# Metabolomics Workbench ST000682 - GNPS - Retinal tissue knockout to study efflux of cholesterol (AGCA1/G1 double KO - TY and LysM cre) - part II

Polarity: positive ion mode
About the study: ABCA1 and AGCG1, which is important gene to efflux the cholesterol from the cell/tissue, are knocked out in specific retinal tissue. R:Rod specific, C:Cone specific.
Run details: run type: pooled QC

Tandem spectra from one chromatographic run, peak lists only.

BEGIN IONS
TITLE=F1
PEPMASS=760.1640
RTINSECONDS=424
184.073 100
752.560 85
389.306 34
574.516 33
579.533 14
364.261 13
611.541 10
185.075 8
694.630 3
694.538 2
512.315 2
758.225 2
124.999 2
361.272 2
END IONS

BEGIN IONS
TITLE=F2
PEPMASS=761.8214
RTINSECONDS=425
184.073 100
752.559 20
759.637 12
185.076 11
574.516 5
389.305 3
186.077 3
579.534 2
125.001 2
611.543 2
742.626 1
760.160 1
END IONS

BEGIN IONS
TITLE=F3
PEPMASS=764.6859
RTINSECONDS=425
184.073 100
185.076 45
186.077 24
762.603 22
761.624 15
762.173 11
760.629 8
124.999 4
579.532 3
623.507 2
END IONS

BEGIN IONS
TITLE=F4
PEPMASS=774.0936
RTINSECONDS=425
764.609 100
184.073 58
185.075 19
186.077 9
763.608 3
762.603 3
124.999 1
END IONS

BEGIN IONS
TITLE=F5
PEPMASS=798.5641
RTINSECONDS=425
784.585 100
725.513 21
601.519 15
755.498 10
579.534 8
657.517 4
764.614 3
146.982 2
END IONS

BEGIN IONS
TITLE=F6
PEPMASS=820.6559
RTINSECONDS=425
762.601 100
820.647 31
798.542 14
184.073 13
784.588 8
816.647 5
679.566 4
755.501 4
760.580 3
725.515 2
623.502 2
657.523 1
764.526 1
END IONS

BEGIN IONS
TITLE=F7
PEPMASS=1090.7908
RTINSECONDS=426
1090.781 100
838.632 86
862.629 68
762.599 26
184.072 17
820.644 6
653.551 1
END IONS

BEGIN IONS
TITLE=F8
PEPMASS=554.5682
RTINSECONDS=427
536.531 100
265.272 33
264.268 20
266.275 17
518.521 9
283.283 5
534.521 3
253.272 3
506.518 3
284.284 3
282.280 2
252.268 2
254.274 1
END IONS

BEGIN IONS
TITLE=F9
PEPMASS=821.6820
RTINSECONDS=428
788.619 100
763.605 88
184.074 72
680.569 43
762.602 6
524.371 4
125.000 3
185.074 2
679.570 2
504.350 2
605.547 2
506.363 2
341.307 1
END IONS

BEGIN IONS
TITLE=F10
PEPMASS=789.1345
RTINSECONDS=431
184.073 100
185.076 13
125.000 5
787.105 4
786.105 2
728.563 2
86.098 2
524.369 2
END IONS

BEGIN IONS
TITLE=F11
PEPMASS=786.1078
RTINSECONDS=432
637.557 100
778.578 47
387.290 30
184.073 17
392.294 9
294.318 2
354.280 2
307.299 2
185.077 1
415.317 1
END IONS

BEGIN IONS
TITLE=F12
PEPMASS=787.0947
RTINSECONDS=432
637.556 100
184.073 60
778.577 52
387.292 15
185.076 7
392.295 5
635.539 2
784.564 1
125.000 1
776.110 1
186.077 1
768.660 1
762.590 1
784.594 1
END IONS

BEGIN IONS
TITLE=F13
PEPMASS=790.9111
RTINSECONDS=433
184.073 100
185.076 30
788.621 14
186.077 12
788.105 7
125.000 3
END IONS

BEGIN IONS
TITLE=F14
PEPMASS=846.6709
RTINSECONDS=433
788.617 100
846.671 25
184.073 15
790.626 11
END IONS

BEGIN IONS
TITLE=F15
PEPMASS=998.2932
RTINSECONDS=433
788.618 100
846.666 14
184.073 13
998.290 5
END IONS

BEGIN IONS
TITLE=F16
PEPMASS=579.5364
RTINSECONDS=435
579.534 100
515.414 85
329.213 30
532.441 19
301.141 8
143.016 7
347.225 3
561.545 3
253.250 2
161.027 1
262.251 1
END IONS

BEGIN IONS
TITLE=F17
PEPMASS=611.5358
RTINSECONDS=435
579.534 100
515.412 29
532.440 7
329.213 7
301.142 5
59.063 2
561.542 2
307.299 2
253.252 1
END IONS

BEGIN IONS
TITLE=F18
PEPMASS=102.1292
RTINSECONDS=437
102.128 100
60.047 70
60.083 33
58.068 3
74.098 2
57.073 2
84.083 1
END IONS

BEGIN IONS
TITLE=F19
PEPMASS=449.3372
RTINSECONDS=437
301.141 100
59.063 74
366.262 10
366.216 3
366.292 2
279.102 1
END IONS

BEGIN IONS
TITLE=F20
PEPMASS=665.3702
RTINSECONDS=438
301.142 100
623.326 88
567.264 45
605.314 42
665.379 34
449.348 20
366.267 19
511.204 15
215.143 14
449.326 10
159.080 9
271.213 9
335.178 9
297.124 8
485.284 7
279.114 6
241.059 5
305.038 5
259.070 5
417.153 5
279.095 5
648.554 4
END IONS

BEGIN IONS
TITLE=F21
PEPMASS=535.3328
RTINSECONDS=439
149.024 100
535.335 56
391.286 22
167.033 9
279.160 7
235.053 2
291.115 2
121.030 1
147.118 1
265.279 1
END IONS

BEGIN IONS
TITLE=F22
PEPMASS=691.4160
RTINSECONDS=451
689.512 100
413.267 38
675.561 34
650.620 28
684.560 21
301.139 15
339.290 14
574.554 14
691.406 6
649.520 5
667.529 4
592.574 3
385.274 2
667.555 2
311.237 2
262.256 2
689.429 1
684.500 1
351.225 1
667.469 1
687.311 1
END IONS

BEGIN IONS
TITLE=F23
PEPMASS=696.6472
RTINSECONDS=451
689.513 100
413.267 64
696.649 38
675.569 26
691.517 24
301.142 22
650.626 22
684.563 16
574.558 14
691.421 12
339.290 11
311.296 8
581.534 6
649.525 4
667.532 3
684.504 3
691.609 3
592.578 2
614.540 2
311.239 2
581.564 2
385.263 2
END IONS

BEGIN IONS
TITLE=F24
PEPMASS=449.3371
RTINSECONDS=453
59.063 100
149.022 25
449.338 19
366.258 17
313.291 6
337.203 5
313.141 4
366.276 4
349.225 4
337.236 3
366.285 3
337.295 3
313.276 3
191.073 2
279.089 2
366.342 2
313.219 2
205.085 2
167.036 1
209.079 1
173.132 1
219.062 1
END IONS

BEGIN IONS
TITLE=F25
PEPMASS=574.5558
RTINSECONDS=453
574.561 100
262.253 83
149.023 50
449.342 46
279.160 46
366.264 31
205.088 23
556.550 13
337.213 10
280.266 8
313.276 6
250.252 6
279.090 6
191.076 4
209.090 3
539.482 3
539.534 3
411.312 2
366.226 2
219.050 2
556.515 2
312.326 2
END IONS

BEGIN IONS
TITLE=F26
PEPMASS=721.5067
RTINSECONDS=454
721.508 100
495.267 13
551.331 12
607.393 11
663.455 10
59.063 7
439.205 5
719.209 2
383.143 1
580.532 1
END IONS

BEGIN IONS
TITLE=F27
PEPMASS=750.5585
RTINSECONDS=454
750.561 100
721.511 28
88.113 11
748.172 2
END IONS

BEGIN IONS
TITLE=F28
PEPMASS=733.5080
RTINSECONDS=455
685.439 100
733.514 24
701.413 12
495.267 10
551.332 7
663.457 7
607.394 7
71.062 5
701.580 4
592.573 3
439.206 2
340.298 2
341.297 1
701.617 1
END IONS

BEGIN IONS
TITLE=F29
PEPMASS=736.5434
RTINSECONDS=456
685.440 100
736.547 100
733.511 27
733.579 15
701.415 12
495.268 9
74.098 9
551.335 6
663.461 6
607.388 6
184.074 5
701.582 5
592.585 4
592.562 3
439.205 3
701.508 2
341.302 2
340.293 2
342.307 1
185.075 1
592.612 1
719.634 1
END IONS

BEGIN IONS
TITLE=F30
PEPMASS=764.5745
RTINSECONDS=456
764.578 100
762.604 79
184.074 17
736.544 16
102.129 15
685.433 12
579.526 6
663.459 5
733.519 3
607.392 2
623.503 2
733.586 2
551.332 1
701.414 1
101.109 1
762.527 1
495.267 1
185.079 1
END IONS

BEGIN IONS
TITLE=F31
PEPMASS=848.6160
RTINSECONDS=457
813.686 100
848.625 79
651.536 64
790.633 61
792.555 48
184.074 38
754.546 3
630.556 2
795.678 2
813.581 1
802.577 1
END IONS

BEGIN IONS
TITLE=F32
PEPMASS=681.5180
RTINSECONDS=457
664.457 100
608.396 25
552.333 15
496.270 10
495.265 4
551.327 4
607.389 3
440.207 2
439.202 1
663.451 1
END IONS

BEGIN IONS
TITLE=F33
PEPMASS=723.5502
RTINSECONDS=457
664.460 100
608.397 38
663.457 34
552.332 32
496.271 23
495.263 16
607.388 15
551.327 14
681.487 9
59.063 6
440.210 4
439.203 3
END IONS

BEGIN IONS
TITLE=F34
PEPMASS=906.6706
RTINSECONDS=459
835.667 100
776.593 27
652.601 14
651.532 9
848.621 8
809.652 6
792.556 6
835.583 5
906.672 5
184.074 2
750.573 1
END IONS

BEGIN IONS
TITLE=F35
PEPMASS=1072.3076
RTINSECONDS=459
835.665 100
651.536 27
1072.315 27
848.620 22
776.596 20
792.559 16
906.677 12
652.598 10
371.105 5
355.070 4
809.646 3
429.089 3
906.530 3
445.121 3
1037.272 2
809.676 1
663.447 1
299.063 1
664.451 1
END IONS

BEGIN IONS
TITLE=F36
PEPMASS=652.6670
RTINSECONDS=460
623.615 100
565.568 70
652.667 26
310.312 12
282.280 9
623.500 7
88.112 5
327.340 5
299.306 5
281.295 4
309.325 4
623.384 2
565.511 2
623.547 2
59.062 1
565.455 1
END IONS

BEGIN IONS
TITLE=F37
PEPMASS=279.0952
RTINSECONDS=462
149.024 100
205.087 17
121.030 8
57.073 1
END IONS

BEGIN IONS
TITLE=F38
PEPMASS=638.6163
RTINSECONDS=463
636.551 100
313.274 74
363.290 72
601.520 67
413.265 49
619.531 36
289.253 16
301.141 13
532.531 11
636.642 9
271.243 6
603.530 6
364.296 4
314.280 4
59.063 4
621.329 3
621.534 3
339.286 3
310.312 3
365.301 3
239.238 2
621.563 2
END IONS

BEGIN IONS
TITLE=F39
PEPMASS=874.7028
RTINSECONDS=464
838.634 100
816.651 52
824.622 14
779.564 13
655.565 8
653.548 5
874.697 5
683.598 4
627.537 4
838.562 3
184.074 3
633.582 2
768.551 2
END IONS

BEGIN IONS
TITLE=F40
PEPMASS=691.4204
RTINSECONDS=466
301.141 100
413.265 70
660.564 23
691.430 20
579.532 19
341.305 18
552.529 13
534.523 13
264.269 12
478.388 9
579.291 9
643.530 6
282.284 5
391.279 5
625.517 5
359.260 3
552.645 3
552.562 3
535.527 2
285.214 2
391.301 2
478.475 1
END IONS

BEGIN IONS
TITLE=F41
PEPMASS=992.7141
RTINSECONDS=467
992.712 100
607.566 20
748.589 19
579.537 17
184.073 11
694.541 3
413.269 2
301.142 1
552.534 1
691.531 1
END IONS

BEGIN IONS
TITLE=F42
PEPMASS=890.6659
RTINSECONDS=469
633.580 100
774.602 85
890.663 80
780.591 66
796.587 61
591.498 17
184.074 13
655.555 11
756.579 11
361.272 9
420.323 8
389.308 8
639.578 7
764.589 5
392.289 5
764.558 4
164.009 4
796.526 4
764.530 3
756.622 3
737.543 3
753.561 3
END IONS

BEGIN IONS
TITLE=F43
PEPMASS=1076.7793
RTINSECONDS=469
1018.726 100
1076.781 39
1040.711 14
981.638 6
857.644 5
184.073 5
1015.471 1
END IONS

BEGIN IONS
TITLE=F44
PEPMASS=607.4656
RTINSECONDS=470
151.028 100
150.027 91
149.024 55
235.169 17
207.094 16
281.164 10
206.093 6
281.201 4
205.087 3
281.180 2
179.110 2
281.115 2
121.029 2
122.031 2
239.158 2
59.048 1
END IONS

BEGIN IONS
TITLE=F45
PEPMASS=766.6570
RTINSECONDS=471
647.500 100
607.476 91
766.664 60
151.029 52
150.027 49
647.543 31
149.024 27
581.533 25
651.543 24
281.164 22
607.394 20
264.271 20
235.177 16
647.397 16
207.097 13
206.089 13
607.318 13
651.555 9
607.340 9
625.521 8
647.437 7
207.088 7
END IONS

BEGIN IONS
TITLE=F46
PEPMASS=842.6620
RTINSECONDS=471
832.669 100
842.670 88
810.601 40
792.676 26
766.660 24
184.073 18
784.586 12
784.666 11
604.602 11
810.683 10
630.621 9
264.272 5
832.559 4
751.525 3
766.543 3
612.610 3
647.506 2
586.587 2
657.582 2
600.609 2
627.521 1
627.551 1
END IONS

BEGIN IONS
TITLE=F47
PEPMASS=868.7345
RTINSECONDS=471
842.664 100
832.668 55
810.608 28
184.073 22
766.660 16
792.675 12
784.599 7
604.610 5
784.669 5
630.628 4
832.576 3
842.572 3
810.728 2
647.495 2
669.609 2
627.517 2
612.610 1
657.588 1
766.564 1
751.533 1
643.593 1
264.268 1
END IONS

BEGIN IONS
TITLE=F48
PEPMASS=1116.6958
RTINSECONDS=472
1042.723 100
1056.689 75
1116.698 31
983.640 16
997.610 11
859.652 9
873.612 1
858.641 1
842.684 1
END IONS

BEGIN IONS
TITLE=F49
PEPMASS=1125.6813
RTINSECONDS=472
1042.716 100
1056.686 78
1125.691 76
1116.699 66
1040.707 30
983.647 12
997.613 11
859.655 8
1043.728 2
981.635 2
982.647 2
873.617 1
1081.688 1
1043.696 1
1116.856 1
END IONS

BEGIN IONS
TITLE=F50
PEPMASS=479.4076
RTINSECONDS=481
413.268 100
88.113 51
89.117 10
301.139 4
447.453 2
END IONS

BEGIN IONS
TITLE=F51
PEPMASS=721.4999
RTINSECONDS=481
703.598 100
684.202 87
667.525 76
721.502 62
429.090 15
359.028 12
684.509 11
59.063 7
355.074 6
580.543 5
299.061 3
239.096 2
418.993 2
606.562 2
489.047 2
703.462 1
225.045 1
285.011 1
102.128 1
END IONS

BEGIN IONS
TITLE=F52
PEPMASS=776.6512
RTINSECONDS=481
721.504 100
703.599 92
776.651 90
684.199 80
667.526 75
184.072 25
429.090 15
579.530 13
580.539 11
359.031 10
385.273 9
684.523 7
720.555 7
392.293 5
684.490 5
355.069 4
721.698 3
721.736 3
635.543 2
721.649 2
716.449 2
489.051 2
END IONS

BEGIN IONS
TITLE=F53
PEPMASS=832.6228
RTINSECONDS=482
808.623 100
752.557 45
832.618 45
361.273 27
776.656 27
776.563 23
392.294 22
703.599 17
721.509 14
684.209 13
667.526 12
417.336 12
611.543 11
389.307 10
385.276 6
579.537 5
667.602 4
420.324 4
184.075 3
720.545 3
684.515 3
484.280 2
END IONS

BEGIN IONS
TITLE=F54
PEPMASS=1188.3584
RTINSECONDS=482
808.620 100
832.618 75
1188.362 51
752.560 48
776.648 30
776.558 30
392.292 18
361.274 17
721.500 12
667.526 11
417.337 11
684.205 11
611.544 10
385.272 9
703.586 8
667.598 8
703.619 7
389.309 7
579.534 5
635.533 4
832.516 4
832.739 3
END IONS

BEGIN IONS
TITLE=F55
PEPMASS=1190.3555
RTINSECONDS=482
1188.358 100
808.627 89
832.619 55
1190.359 47
752.559 37
776.559 30
776.654 25
667.534 14
703.598 13
684.202 13
392.296 12
721.515 11
361.274 8
389.302 8
832.706 6
667.614 6
385.273 6
1188.778 6
611.536 5
1188.458 5
832.536 4
417.339 4
END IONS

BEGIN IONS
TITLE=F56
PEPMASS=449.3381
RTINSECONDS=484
149.023 100
59.063 34
391.284 21
449.342 12
167.034 8
279.156 5
121.028 2
366.269 2
END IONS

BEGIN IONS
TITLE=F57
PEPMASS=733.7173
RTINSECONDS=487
668.594 100
668.528 83
704.669 53
733.712 10
642.581 10
704.597 7
628.608 5
704.564 4
704.490 4
313.275 3
184.075 2
88.113 2
314.279 2
540.549 1
592.568 1
392.299 1
704.530 1
END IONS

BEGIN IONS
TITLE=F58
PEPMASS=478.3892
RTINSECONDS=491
88.113 100
301.142 49
380.283 4
149.024 1
END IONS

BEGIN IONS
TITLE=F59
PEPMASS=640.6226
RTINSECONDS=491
593.602 100
301.142 89
478.389 72
640.618 70
310.312 39
622.614 25
327.340 19
309.332 15
380.277 9
380.236 7
593.375 6
593.525 6
593.460 5
593.354 5
478.514 4
593.408 4
478.491 3
587.585 3
478.289 3
311.291 3
282.278 3
605.548 3
END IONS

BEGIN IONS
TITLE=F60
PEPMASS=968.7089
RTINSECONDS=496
918.690 100
968.707 60
184.073 16
909.634 4
915.762 1
END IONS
